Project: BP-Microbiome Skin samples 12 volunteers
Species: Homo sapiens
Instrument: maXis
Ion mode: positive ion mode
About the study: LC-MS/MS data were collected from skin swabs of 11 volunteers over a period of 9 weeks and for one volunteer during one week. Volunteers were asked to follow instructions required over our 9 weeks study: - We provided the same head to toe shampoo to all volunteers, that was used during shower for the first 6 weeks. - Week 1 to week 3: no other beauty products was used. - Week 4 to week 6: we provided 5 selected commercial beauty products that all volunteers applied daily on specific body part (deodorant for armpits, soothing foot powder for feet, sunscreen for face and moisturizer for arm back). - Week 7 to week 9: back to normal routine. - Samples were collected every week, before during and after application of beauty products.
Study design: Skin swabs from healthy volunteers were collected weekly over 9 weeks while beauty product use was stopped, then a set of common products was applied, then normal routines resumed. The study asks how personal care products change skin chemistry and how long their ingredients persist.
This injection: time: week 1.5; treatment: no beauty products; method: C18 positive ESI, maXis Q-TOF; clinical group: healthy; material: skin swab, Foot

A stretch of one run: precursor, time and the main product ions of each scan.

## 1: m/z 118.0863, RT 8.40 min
108.6498: 248, 118.0860: 999

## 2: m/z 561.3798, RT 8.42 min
179.1086: 193, 202.9890: 169, 264.1629: 218, 387.2654: 243, 391.0301: 173
404.7460: 197, 406.9167: 169, 420.9183: 226, 441.7294: 164, 476.7504: 230
544.6909: 169, 546.4739: 181, 559.3896: 288, 561.3740: 999

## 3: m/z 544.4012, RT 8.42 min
134.9967: 702, 173.0808: 729, 198.0626: 675, 262.2439: 689, 266.1992: 743
294.1996: 810, 301.2313: 999, 309.9259: 675, 322.7745: 823, 374.8977: 689
379.2444: 783, 479.3192: 823, 509.3898: 769, 511.3884: 689

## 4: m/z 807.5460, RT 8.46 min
200.8591: 504, 255.1331: 444, 295.1109: 487, 396.3394: 538, 526.3042: 538
551.3132: 504, 602.6774: 470, 609.0140: 666, 623.9053: 478, 751.0673: 418
764.2272: 589, 789.5042: 444, 805.5693: 999, 807.5419: 487

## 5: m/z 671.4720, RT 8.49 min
143.1046: 386, 147.1230: 406, 153.0924: 393, 163.1149: 400, 221.1511: 386
227.1293: 999, 246.1448: 433, 325.2114: 426, 359.2145: 406, 382.3130: 420
397.2243: 613, 415.2321: 666, 416.2379: 593, 653.4645: 673

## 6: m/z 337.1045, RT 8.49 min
165.1166: 294, 203.8907: 227, 208.9145: 355, 220.8851: 264, 320.1904: 362
337.1057: 999

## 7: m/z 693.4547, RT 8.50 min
123.0786: 134, 171.1508: 154, 175.1058: 112, 211.0894: 110, 211.1206: 116
255.2314: 144, 311.2922: 116, 319.2234: 110, 377.2314: 112, 505.3462: 114
575.2421: 110, 655.5446: 120, 691.4943: 155, 693.4518: 999

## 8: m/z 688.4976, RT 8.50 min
148.1205: 378, 152.1518: 367, 189.1097: 355, 227.1257: 999, 376.2191: 355
385.9168: 408, 397.2976: 355, 415.2316: 585, 416.2369: 360, 417.2515: 349
483.3597: 567, 484.3593: 502, 523.6985: 372, 653.4620: 739

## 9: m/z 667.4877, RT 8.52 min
119.0886: 675, 149.1311: 567, 158.9668: 693, 163.0768: 477, 211.0952: 468
211.2454: 504, 214.1563: 594, 227.1482: 594, 365.2606: 513, 385.1986: 522
555.4002: 468, 621.4197: 531, 664.4401: 459, 667.4846: 999

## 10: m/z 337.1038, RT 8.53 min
101.0600: 96, 157.1179: 349, 162.9116: 383, 191.1737: 370, 202.9038: 157
206.9163: 267, 251.9105: 534, 252.8453: 246, 287.7395: 329, 288.0600: 130
288.2591: 287, 298.3044: 301, 335.1809: 260, 337.1008: 999

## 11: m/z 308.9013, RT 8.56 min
80.9465: 749, 90.9747: 578, 121.0666: 802, 138.9097: 421, 157.1080: 999
165.1088: 657, 180.9196: 565, 212.1102: 644, 252.8928: 776, 293.1706: 197
306.3732: 394

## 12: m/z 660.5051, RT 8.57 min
123.0785: 252, 227.1265: 819, 229.1368: 308, 239.2344: 298, 313.2802: 256
369.2275: 845, 387.2381: 527, 455.3694: 311, 483.3687: 305, 484.3642: 256
625.4671: 999, 626.4661: 599, 643.4719: 596, 645.4980: 220

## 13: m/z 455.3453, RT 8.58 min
109.0979: 384, 137.1352: 999, 179.1777: 423, 197.1515: 469, 203.1730: 507
216.9319: 415, 221.1391: 407, 273.1920: 384, 284.8145: 515, 287.2543: 384
288.8232: 384, 394.3786: 592, 453.3892: 699, 455.3456: 792

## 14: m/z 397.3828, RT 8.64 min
85.0979: 500, 107.9629: 594, 139.1463: 838, 149.1309: 584, 149.9478: 462
161.1403: 556, 203.1757: 500, 218.9744: 434, 243.2369: 471, 261.2562: 547
284.8131: 500, 288.2792: 697, 301.2896: 999, 395.3579: 462

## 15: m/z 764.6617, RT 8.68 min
127.0737: 336, 191.1325: 341, 208.9286: 290, 223.1420: 306, 255.2345: 464
283.2590: 999, 393.3055: 515, 411.3677: 285, 452.8030: 341, 507.3232: 285
631.4501: 296, 673.6192: 372, 762.0407: 382, 764.6572: 520

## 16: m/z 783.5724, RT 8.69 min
87.0622: 89, 133.0816: 76, 185.1311: 85, 385.8227: 74, 393.2973: 999
394.2976: 330, 395.3051: 112, 409.2816: 97, 413.2656: 811, 414.2722: 225
418.1855: 84, 431.2957: 75, 781.5179: 79, 783.5703: 75

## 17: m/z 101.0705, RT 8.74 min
100.9763: 999, 101.0702: 280

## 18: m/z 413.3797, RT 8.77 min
118.0886: 732, 133.1095: 689, 160.1202: 788, 189.0116: 563, 288.2833: 591
301.1454: 703, 302.8278: 676, 368.7686: 605, 378.4014: 591, 394.6635: 676
396.4213: 676, 399.3573: 563, 411.3040: 760, 413.3859: 999

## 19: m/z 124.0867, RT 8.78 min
123.0910: 298, 124.0405: 316, 124.0868: 999

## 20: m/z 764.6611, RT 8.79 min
95.0875: 296, 113.0577: 280, 184.8933: 249, 199.0598: 225, 200.8646: 225
241.1686: 245, 283.2634: 999, 284.2596: 426, 331.2330: 213, 366.0892: 280
564.3703: 284, 625.2214: 217, 699.4489: 233, 764.6694: 375

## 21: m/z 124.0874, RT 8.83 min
123.0919: 80, 123.9644: 79, 124.0390: 107, 124.0874: 999, 124.1106: 58

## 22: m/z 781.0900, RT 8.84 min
104.8502: 407, 173.1556: 999, 205.1930: 391, 214.1594: 374, 264.1534: 340
283.2608: 854, 294.0328: 357, 307.1953: 530, 327.7511: 402, 395.6868: 380
778.6825: 670, 779.2044: 368, 779.5395: 357, 781.1005: 424

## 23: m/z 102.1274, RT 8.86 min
95.7906: 324, 102.1265: 999

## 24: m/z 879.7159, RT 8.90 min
298.2849: 207, 303.1976: 196, 377.0331: 174, 447.2785: 163, 448.5197: 174
451.3551: 999, 452.3543: 934, 469.2963: 166, 469.3665: 719, 470.3664: 446
533.3645: 180, 728.4608: 180, 877.6598: 171, 879.7088: 231

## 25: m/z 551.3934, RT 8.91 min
89.0584: 203, 223.9030: 158, 229.1329: 130, 236.0300: 142, 239.1231: 145
267.0788: 153, 295.1585: 132, 320.3111: 163, 340.8315: 130, 348.1742: 130
506.6609: 137, 528.5044: 173, 549.4133: 130, 551.3889: 999

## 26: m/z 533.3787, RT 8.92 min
196.8623: 119, 247.2063: 137, 271.2404: 134, 282.2693: 114, 328.1144: 129
352.8116: 114, 381.8155: 129, 400.7922: 127, 420.7866: 145, 446.8036: 180
478.2012: 119, 505.7575: 162, 516.8967: 119, 533.3802: 999

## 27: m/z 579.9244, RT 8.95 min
106.0177: 445, 115.1131: 613, 133.0895: 470, 173.1589: 999, 175.1399: 520
185.1326: 537, 214.1475: 487, 284.8636: 588, 320.8664: 604, 356.2776: 588
522.5934: 529, 543.3876: 470, 568.9464: 453, 571.4053: 613

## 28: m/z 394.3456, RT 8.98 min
105.0741: 371, 144.8864: 351, 158.9633: 371, 185.8893: 317, 190.9045: 310
200.8701: 378, 216.9025: 500, 226.9544: 675, 273.1393: 385, 275.2724: 398
301.2242: 472, 322.2499: 533, 323.2673: 412, 394.3434: 999

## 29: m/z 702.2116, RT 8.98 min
121.1037: 504, 210.1344: 529, 223.0797: 538, 226.0348: 470, 281.1247: 658
286.0156: 495, 323.2244: 623, 332.2141: 504, 355.0761: 495, 359.0307: 529
428.9499: 478, 620.4434: 478, 636.4254: 504, 700.5236: 999

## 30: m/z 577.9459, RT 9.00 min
117.0929: 572, 153.1292: 580, 167.0714: 529, 168.0364: 470, 173.1507: 521
174.1915: 504, 233.1697: 709, 251.1918: 470, 301.2208: 589, 327.8155: 580
350.7980: 521, 406.7441: 529, 560.5142: 999, 568.9227: 495

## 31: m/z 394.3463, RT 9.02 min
87.9754: 306, 90.9747: 411, 135.9268: 392, 196.0004: 355, 196.0477: 337
217.0373: 319, 226.9548: 999, 242.1902: 355, 250.1593: 429, 298.8070: 331
335.6617: 509, 352.7517: 294, 373.1559: 288, 394.3494: 803

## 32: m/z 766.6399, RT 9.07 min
110.1033: 217, 117.0925: 284, 147.1206: 228, 200.9465: 207, 241.2125: 186
255.2314: 680, 255.7623: 186, 256.2330: 249, 294.9368: 200, 469.7490: 214
536.3948: 210, 749.5046: 200, 762.5576: 256, 766.6376: 999

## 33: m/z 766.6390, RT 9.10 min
133.0888: 225, 200.1188: 212, 216.9321: 195, 227.2016: 265, 243.1567: 195
255.2298: 999, 255.2574: 202, 346.7738: 215, 386.8706: 238, 398.3526: 225
472.7657: 208, 710.6243: 212, 737.5682: 205, 766.6419: 516

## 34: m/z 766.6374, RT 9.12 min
117.0925: 314, 178.1124: 309, 220.2091: 299, 228.2192: 294, 255.2310: 999
284.2804: 289, 289.2019: 304, 307.0663: 314, 347.7183: 320, 493.3171: 299
505.7980: 309, 711.4776: 325, 764.4746: 294, 766.6339: 756

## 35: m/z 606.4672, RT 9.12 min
117.0893: 543, 125.0382: 607, 173.1528: 488, 175.1269: 496, 213.1801: 471
233.1871: 503, 241.2046: 599, 328.2659: 496, 373.2408: 536, 425.7654: 464
426.8737: 488, 441.2986: 999, 603.5491: 527, 606.4587: 807

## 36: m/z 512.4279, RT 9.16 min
95.0816: 237, 100.0493: 276, 107.9671: 310, 142.9397: 999, 161.1302: 233
175.1109: 241, 177.1133: 276, 177.1319: 603, 193.1190: 280, 195.1718: 301
211.1330: 607, 254.9233: 439, 442.8672: 237, 507.8338: 297

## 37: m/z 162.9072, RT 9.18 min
133.9707: 462, 145.9556: 500, 146.0613: 647, 147.0963: 416, 148.0889: 592
151.9776: 481, 162.9041: 999

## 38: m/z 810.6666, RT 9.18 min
145.0875: 377, 145.1210: 999, 166.1245: 384, 219.1510: 370, 284.8133: 357
306.1852: 390, 418.7591: 483, 433.3485: 834, 481.3055: 483, 505.4124: 370
615.3979: 370, 721.5660: 397, 746.5295: 364, 793.6277: 780

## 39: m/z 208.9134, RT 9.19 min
82.9422: 496, 150.0720: 273, 151.0355: 237, 190.8990: 999, 208.9142: 568

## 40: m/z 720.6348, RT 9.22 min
87.0419: 171, 142.9357: 166, 184.8879: 153, 218.1487: 192, 255.2314: 370
256.2337: 184, 283.2625: 999, 285.2765: 189, 296.8652: 138, 432.7422: 151
481.7856: 140, 547.6454: 158, 718.6269: 174, 720.6338: 332

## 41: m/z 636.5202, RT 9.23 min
90.9766: 481, 159.1178: 360, 184.8940: 341, 326.2552: 372, 328.8097: 341
330.8387: 353, 353.8017: 439, 385.4599: 347, 395.3626: 999, 395.4096: 360
413.3793: 372, 414.3812: 646, 424.7443: 353, 633.4528: 542

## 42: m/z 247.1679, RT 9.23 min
76.0540: 485, 80.9591: 435, 124.0853: 999, 125.0937: 407, 148.0865: 357
188.9866: 350, 201.8547: 150, 222.9906: 243, 229.8557: 285, 247.1647: 599

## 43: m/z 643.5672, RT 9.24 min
90.9785: 572, 93.0705: 478, 133.0886: 649, 138.0418: 563, 181.1175: 580
214.0952: 589, 221.1391: 487, 226.9564: 580, 253.2205: 504, 368.3101: 521
369.3409: 504, 490.8340: 487, 607.5574: 495, 624.5603: 999

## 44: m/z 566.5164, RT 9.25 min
90.9786: 432, 127.1589: 460, 250.2538: 418, 252.2727: 652, 266.2460: 446
267.2674: 553, 277.9375: 397, 280.2679: 645, 284.8108: 751, 294.2952: 411
329.3039: 425, 375.8183: 453, 436.8379: 432, 566.5160: 999

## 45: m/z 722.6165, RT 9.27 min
99.1170: 192, 116.0837: 189, 227.2024: 352, 241.2125: 266, 255.2309: 999
256.2354: 255, 269.2461: 226, 270.2511: 226, 283.2643: 928, 284.2646: 376
305.1360: 192, 339.7244: 181, 720.6359: 781, 722.6119: 518

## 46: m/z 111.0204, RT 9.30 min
101.0106: 999

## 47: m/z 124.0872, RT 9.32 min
96.9655: 111, 124.0875: 999

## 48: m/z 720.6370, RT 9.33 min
124.0775: 430, 184.8934: 463, 217.1956: 390, 221.0979: 351, 228.2011: 351
255.2350: 999, 257.2363: 384, 279.2316: 450, 283.1753: 351, 283.2660: 780
284.2654: 522, 469.3655: 443, 612.9155: 404, 720.6428: 364

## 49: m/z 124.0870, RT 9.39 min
82.0268: 89, 124.0867: 999

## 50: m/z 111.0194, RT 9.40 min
92.9459: 925, 106.0115: 906, 109.0231: 999

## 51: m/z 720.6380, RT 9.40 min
117.0558: 527, 173.1486: 440, 219.0626: 512, 255.2298: 671, 283.2580: 999
284.2632: 607, 382.8918: 503, 383.9662: 599, 388.2200: 448, 472.8210: 496
552.8538: 456, 667.4518: 440, 667.7857: 551, 718.6548: 471

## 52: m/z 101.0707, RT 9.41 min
100.5109: 408, 101.0692: 999

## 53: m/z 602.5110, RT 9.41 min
157.1226: 197, 159.0924: 219, 184.8848: 256, 226.9458: 227, 253.2180: 215
301.1753: 212, 306.8842: 208, 396.8291: 230, 411.3616: 650, 412.3629: 349
480.6768: 208, 568.1867: 215, 600.4304: 197, 602.5096: 999

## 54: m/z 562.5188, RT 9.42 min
95.0873: 307, 116.0811: 343, 158.9670: 307, 181.1679: 266, 226.9477: 435
244.9572: 328, 280.2621: 553, 285.8235: 425, 298.8751: 307, 324.2913: 686
346.7837: 302, 369.7910: 287, 465.7533: 328, 562.5193: 999

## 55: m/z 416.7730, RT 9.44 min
80.9481: 999, 90.9766: 333, 180.8741: 226, 184.8879: 413, 190.9045: 293
204.1120: 346, 219.0245: 473, 242.8497: 373, 285.1724: 233, 304.8822: 293
331.0593: 40, 369.2645: 280, 415.2695: 353

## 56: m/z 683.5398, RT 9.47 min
117.0881: 285, 208.9086: 299, 213.1915: 317, 255.2364: 277, 339.8413: 290
352.8301: 321, 353.8054: 277, 368.2299: 330, 407.2895: 330, 428.7483: 326
520.7273: 303, 680.4963: 294, 680.6859: 285, 683.5411: 999

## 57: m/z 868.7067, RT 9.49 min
197.0564: 276, 255.2315: 999, 269.2485: 315, 279.1614: 306, 283.2611: 359
284.2553: 320, 362.9348: 306, 400.8235: 262, 447.8374: 340, 556.7683: 281
562.4586: 306, 812.0720: 315, 866.3929: 320, 868.7139: 694

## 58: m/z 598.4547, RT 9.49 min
107.9670: 514, 153.0995: 408, 160.9182: 464, 177.1132: 422, 184.8867: 570
190.0456: 506, 267.1207: 492, 305.9381: 584, 384.7495: 457, 411.3634: 415
413.3738: 457, 430.2805: 450, 460.7563: 450, 598.4509: 999

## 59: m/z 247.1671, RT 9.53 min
124.0830: 999, 125.0936: 507, 126.0694: 261, 162.9014: 283, 185.9706: 320
203.0766: 395, 206.1306: 358, 222.9994: 425

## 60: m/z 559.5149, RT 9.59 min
140.0695: 429, 175.1346: 346, 184.8908: 570, 226.9473: 487, 256.9651: 563
262.1407: 397, 263.9171: 359, 344.7770: 352, 380.9377: 340, 411.3542: 391
412.3722: 423, 490.8029: 468, 520.6953: 416, 559.5212: 999
